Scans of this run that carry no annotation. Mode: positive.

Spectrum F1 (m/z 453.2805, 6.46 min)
453.2793 100, 441.2896 15, 393.2685 48, 365.0204 15, 363.2907 16, 348.9175 15, 331.2088 19, 326.2659 17, 326.2372 15, 326.1725 16, 323.2247 25, 317.8368 17, 285.1968 17, 257.1061 15, 251.1175 15, 240.9537 15, 199.9904 15, 193.9868 17, 173.1294 15, 161.1382 15, 156.0742 16, 126.0900 17

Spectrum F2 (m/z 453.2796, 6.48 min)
453.2798 100, 451.1008 10, 387.2922 10, 382.3479 10, 375.2387 14, 359.2526 13, 353.0276 11, 351.2469 20, 341.2289 15, 321.1223 10, 299.0461 12, 273.1407 10, 267.0840 10, 263.0541 10, 232.1214 10, 209.1035 11, 194.8094 10, 175.1512 10, 166.0880 10, 161.1050 10, 159.1155 15, 127.1091 10

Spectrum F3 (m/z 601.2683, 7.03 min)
601.2724 6, 503.2180 5, 406.1179 5, 348.1385 5, 335.1875 6, 324.1082 5, 303.1333 12, 301.1537 15, 300.1407 30, 299.2088 6, 299.1375 100, 285.1247 8, 282.1071 6, 281.0297 5, 279.1118 5, 271.1433 6, 243.1080 9, 241.1286 5, 212.8344 6, 188.9263 5, 120.0809 6, 52.9334 5

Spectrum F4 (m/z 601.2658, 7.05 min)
557.7734 8, 474.3616 8, 457.0197 9, 431.3336 8, 415.0879 8, 413.1140 9, 390.1154 7, 303.1363 22, 301.1585 15, 300.1431 57, 299.1378 100, 297.1357 7, 286.1226 11, 285.1192 19, 255.1164 15, 238.9802 7, 188.0340 8, 187.0676 8, 182.0862 8, 157.0867 8, 110.0679 8, 107.0855 11

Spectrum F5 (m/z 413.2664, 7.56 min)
413.2676 100, 320.0561 11, 315.1639 11, 295.1960 10, 294.2423 17, 275.1200 11, 272.2343 15, 271.2249 11, 271.0305 11, 261.1404 10, 258.1562 11, 241.0868 12, 206.0601 10, 160.1283 11, 150.1008 10, 149.1331 11, 141.9563 10, 134.0828 11, 133.1022 10, 121.1025 14, 119.0884 12, 114.9593 11

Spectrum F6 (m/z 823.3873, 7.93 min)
688.5201 6, 618.7196 6, 591.8389 7, 573.5770 7, 572.3827 7, 535.7057 7, 526.5939 7, 504.3207 6, 458.3924 8, 439.1889 9, 438.2014 36, 437.2798 7, 437.1957 100, 412.1721 7, 411.2733 6, 409.1771 18, 407.2509 10, 363.7485 7, 344.8739 6, 331.1374 7, 188.1063 6, 136.0820 6

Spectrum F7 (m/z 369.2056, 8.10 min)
337.9307 11, 283.1572 38, 269.2665 15, 268.2646 100, 267.1672 24, 265.1518 37, 256.2150 12, 247.1417 13, 220.1430 12, 177.0852 11, 171.1050 20, 162.1109 11, 159.1240 21, 158.0144 13, 147.1155 16, 146.0777 13, 127.0463 12, 123.0918 13, 119.0841 14, 117.0760 12, 108.9980 10, 98.9765 11

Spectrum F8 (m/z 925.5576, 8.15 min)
439.2076 9, 438.2013 21, 437.2002 100, 321.2070 4

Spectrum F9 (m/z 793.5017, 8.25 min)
650.7654 3, 599.2334 4, 520.6776 3, 505.0350 3, 468.0705 4, 439.2067 6, 438.2013 20, 437.2016 100, 387.1405 5, 380.3057 4, 379.2907 14, 377.2713 6, 336.1953 4, 331.8649 3, 307.2278 4, 298.1288 3, 163.1537 3

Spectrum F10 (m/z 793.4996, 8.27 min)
585.8590 3, 584.3636 4, 490.2335 3, 439.2091 7, 438.2039 30, 437.3098 3, 437.2003 100, 434.9695 4, 433.2590 3, 411.1480 3, 409.3000 4, 408.3796 3, 392.9188 4, 380.2990 5, 379.2865 20, 379.2218 3, 377.2733 5, 373.2228 3, 361.2346 4, 312.3385 3, 303.1260 3, 291.1681 3

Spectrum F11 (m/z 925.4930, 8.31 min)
925.4875 100, 923.6707 9, 633.4979 9, 575.6507 10, 550.1757 10, 540.4927 8, 516.2142 9, 501.9078 9, 470.7574 10, 457.2911 10, 455.2488 8, 451.1863 9, 439.2028 9, 438.2059 31, 437.2040 71, 350.1689 9, 282.1688 8, 270.1978 9, 250.1340 11, 232.0961 8, 155.0679 9, 119.0896 9

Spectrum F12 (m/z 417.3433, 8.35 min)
417.3403 6, 415.2925 21, 358.2834 5, 357.2825 7, 274.2291 5, 273.2269 26, 255.2137 15, 215.1855 8, 161.1368 23, 159.1216 5, 147.1190 7, 145.1033 5, 135.1191 6, 135.0834 16, 133.1060 5, 133.0673 9, 120.0920 15, 119.0891 100, 117.0742 4, 107.0888 14, 105.0753 6, 91.0572 6

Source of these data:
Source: Homo sapiens
Mass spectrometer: maXis
Study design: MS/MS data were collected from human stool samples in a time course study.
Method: maXis instrument, MS/MS
Material: stool
Project: Human Stool Study from Human Stool
Tags: Human, Time Course, Stool
